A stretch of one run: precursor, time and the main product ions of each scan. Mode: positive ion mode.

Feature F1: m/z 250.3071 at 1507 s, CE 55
68.2733	82
90.5914	74
111.0890	80
171.2136	91
175.5516	100
175.5726	81

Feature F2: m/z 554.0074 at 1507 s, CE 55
64.5537	67
69.9452	74
78.8331	80
82.0349	73
125.4537	90
231.3707	98
435.4263	100

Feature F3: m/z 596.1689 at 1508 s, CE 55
51.9383	81
53.9589	83
133.1521	93
218.8345	93
319.1090	97
449.7608	100

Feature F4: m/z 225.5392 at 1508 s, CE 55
59.2316	89
60.5699	81
76.2512	79
126.1951	100
131.9067	99
198.5772	91
199.2609	92

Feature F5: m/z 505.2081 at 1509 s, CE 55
51.7860	82
53.5530	75
54.4708	73
55.8726	73
77.0249	77
86.5395	85
91.7605	86
157.2409	100
242.9680	98
399.0622	99

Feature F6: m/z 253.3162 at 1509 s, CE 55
52.6683	61
55.7137	65
71.6282	74
96.5534	77
107.0094	71
122.9692	77
153.2622	100
192.1918	77

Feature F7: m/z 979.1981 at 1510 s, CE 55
68.7547	100
81.6843	96
84.7461	91
105.0799	100

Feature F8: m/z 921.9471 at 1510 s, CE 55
132.5474	79
499.5834	85
723.5596	100
859.0076	86

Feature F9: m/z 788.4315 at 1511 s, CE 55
68.9496	75
122.0208	91
163.0963	100
189.7743	80
214.8138	87
310.6982	88
371.1853	93
553.0411	92
718.1217	89

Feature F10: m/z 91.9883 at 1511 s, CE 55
50.8965	100
51.0825	89
52.3415	85
81.5572	96

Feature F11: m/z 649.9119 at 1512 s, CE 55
71.0474	77
131.1082	100
211.9665	86
286.0164	95
404.8787	95

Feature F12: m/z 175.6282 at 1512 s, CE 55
82.7757	87
83.4897	100
95.2338	96

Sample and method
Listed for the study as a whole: Human (Intestinal bacteria), Mouse (Intestinal bacteria), Bacteroides (B.fragilis and B.thetaiotaomicron)
Mass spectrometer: Thermo Q-Exactive HF
This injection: treatment: 13C-labelled inulin tracer; method: Fmoc-derivatization-LC-HRMS; material: culture medium supernatant; time: 24 h
Data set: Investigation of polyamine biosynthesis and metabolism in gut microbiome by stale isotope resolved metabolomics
